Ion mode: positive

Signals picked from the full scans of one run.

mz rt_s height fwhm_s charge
100.507 348 1.2e1 7 -
580.121 348 8.1e0 5 -
111.981 350 2.0e1 6 -
110.015 350 1.4e1 11 -
128.949 351 6.1e1 8 -
142.962 351 1.0e1 6 -
156.965 351 1.7e1 8 -
110.018 352 1.6e1 9 -
141.957 353 3.9e1 17 -
154.982 353 1.7e1 3 -
111.984 354 2.0e1 3 -
171.142 354 8.5e0 5 -
237.955 355 4.4e1 3 -
112.013 355 2.9e1 17 -
121.026 355 1.9e1 3 -
139.988 356 1.2e1 6 -
111.516 356 8.1e0 7 -
112.960 358 1.9e1 6 -
689.180 358 1.4e1 3 -
186.952 360 4.9e1 9 -
100.509 360 2.0e1 5 -
159.963 360 1.5e1 4 -
114.970 361 1.4e1 5 -
211.134 361 1.0e1 5 -
1704.612 362 1.0e1 4 -
186.954 362 4.6e1 5 -
157.082 362 9.1e0 4 -
699.189 363 5.7e1 3 -
158.000 363 1.6e1 6 -
169.978 363 2.0e1 5 -
701.170 363 1.1e1 2 -
149.947 363 1.0e1 5 -
171.989 364 1.6e1 5 -
142.965 364 8.1e0 7 -
141.961 364 3.2e1 5 -
659.193 364 2.7e1 4 -
241.883 364 1.1e1 4 -
775.198 365 3.3e1 4 -
117.933 365 1.4e1 5 -
258.887 366 1.1e1 5 -
690.205 367 2.2e1 3 -
159.960 367 1.3e1 4 -
141.956 368 4.0e1 22 -
689.199 368 6.8e1 5 -
145.928 369 1.8e1 7 -
111.514 371 9.6e0 5 -
171.994 371 1.2e1 5 -
1704.960 371 9.1e0 4 -
1461.600 371 8.0e0 3 -
128.950 372 6.2e1 26 -
156.965 372 1.6e1 6 -
186.952 373 4.2e1 3 -
100.505 373 1.2e1 6 -
112.956 373 1.5e1 5 -
342.308 374 3.0e1 3 -
186.956 375 5.6e1 5 -
115.962 375 1.8e1 16 -
111.517 375 1.1e1 13 -
115.075 375 8.1e0 5 -
158.000 377 1.7e1 7 -
114.967 377 1.5e1 9 -
111.981 377 2.6e1 29 -
689.197 378 2.9e1 4 -
117.956 378 1.4e1 6 -
303.878 378 9.1e0 3 -
169.970 378 1.7e1 3 -
100.507 378 1.4e1 8 -
145.931 378 1.3e1 5 -
112.016 379 2.5e1 6 -
137.989 379 8.0e0 5 -
171.989 380 1.2e1 4 -
130.003 380 1.2e1 4 -
236.944 381 8.1e0 7 -
669.170 382 1.6e1 3 -
143.962 382 1.1e1 5 -
114.974 383 1.5e1 6 -
139.986 383 1.3e1 3 -
143.954 383 1.3e1 14 -
145.928 384 2.1e1 4 -
158.003 385 2.1e1 11 -
169.975 387 2.1e1 8 -
156.962 387 1.4e1 3 -
186.953 388 4.8e1 10 -
269.137 388 1.5e1 3 -
172.983 388 8.8e0 5 -
149.948 388 1.0e1 2 -
420.101 389 8.1e0 4 -
184.982 389 1.4e1 4 -
143.960 389 1.3e1 6 -
405.108 390 1.1e1 3 -
113.962 391 6.1e1 22 -
159.959 392 1.8e1 4 -
117.932 393 1.0e1 5 -
102.027 394 8.0e0 5 -
111.983 395 2.5e1 5 -
143.950 396 1.2e1 3 -
112.961 397 1.8e1 4 -
128.949 400 6.4e1 25 -
159.963 400 1.8e1 10 -
112.955 401 2.5e1 7 -
117.937 401 1.3e1 6 -
171.993 401 1.3e1 7 -
157.998 401 1.8e1 3 -
143.955 401 1.4e1 4 -
111.983 402 3.0e1 7 -
111.979 404 2.2e1 6 -
111.517 404 8.7e0 5 -
141.956 405 4.0e1 11 -
258.878 405 1.5e1 2 -
145.928 405 2.0e1 3 -
154.985 405 1.6e1 5 -
186.955 407 5.6e1 23 -
115.965 408 1.9e1 21 -
130.002 408 8.1e0 4 -
145.925 408 1.6e1 3 -
114.974 408 1.4e1 6 -
157.082 408 9.1e0 4 -
111.978 410 2.8e1 4 -
169.975 410 1.8e1 6 -
159.960 410 1.5e1 6 -
182.972 410 1.2e1 9 -
110.017 411 3.2e1 12 -
112.958 412 1.7e1 6 -
115.961 412 1.9e1 7 -
156.968 412 1.3e1 6 -
258.885 413 1.1e1 4 -
131.962 413 9.1e0 4 -
171.987 414 2.1e1 8 -
130.007 414 9.1e0 8 -
100.011 414 8.1e0 3 -
112.951 415 1.8e1 4 -
241.874 415 1.1e1 5 -
149.957 415 9.4e0 4 -
142.964 415 8.1e0 5 -
111.516 416 1.2e1 9 -
171.993 417 1.3e1 3 -
102.016 418 1.3e1 3 -
112.011 418 2.7e1 4 -
143.957 419 1.1e1 4 -
141.960 420 4.4e1 6 -
158.002 420 2.4e1 8 -
115.964 420 2.3e1 10 -
130.010 420 9.1e0 4 -
111.982 421 2.7e1 8 -
117.937 421 1.2e1 4 -
154.988 422 1.4e1 4 -
141.956 422 4.4e1 6 -
112.955 423 1.7e1 4 -
497.147 423 1.5e1 3 -
157.998 424 1.7e1 14 -
112.514 424 1.0e1 9 -
128.950 424 6.5e1 10 -
110.015 425 2.3e1 10 -
113.961 426 5.7e1 10 -
111.978 426 2.4e1 5 -
113.012 426 8.1e0 5 -
111.519 427 1.4e1 3 -
236.933 427 1.1e1 6 -
141.959 428 4.0e1 5 -
143.954 428 1.6e1 4 -
145.928 429 1.9e1 7 -
382.148 429 9.1e0 4 -
711.366 429 3.4e1 4 -
159.962 430 1.8e1 6 -
135.109 430 1.0e1 5 -
111.514 430 1.0e1 8 -
171.102 430 7.9e0 5 -
383.149 430 5.1e1 6 -
710.353 430 4.9e1 5 -
133.095 430 9.1e0 4 -
195.131 431 6.5e1 4 -
149.130 431 3.4e1 6 -
711.355 431 3.9e1 3 -
360.266 431 2.6e1 5 -
307.090 431 1.9e1 6 -
159.116 431 1.4e1 4 -
266.057 432 5.5e1 5 -
177.126 432 1.7e1 4 -
111.978 433 1.6e1 5 -
153.977 433 8.3e0 4 -
117.930 435 1.2e1 3 -
143.954 436 1.1e1 5 -
130.001 436 1.0e1 5 -
111.981 436 2.1e1 6 -
184.982 436 1.2e1 5 -
154.991 437 1.3e1 3 -
139.984 438 1.9e1 6 -
149.947 438 1.1e1 4 -
114.964 439 1.0e1 5 -
527.149 439 5.4e1 6 1
111.516 439 1.5e1 5 -
141.958 440 4.2e1 13 -
110.017 441 2.7e1 21 -
186.955 441 6.5e1 21 -
143.958 441 1.7e1 4 -
258.888 441 1.3e1 8 -
102.027 441 1.1e1 7 -
112.957 442 1.9e1 13 -
157.997 443 1.6e1 5 -
171.991 444 1.5e1 5 -
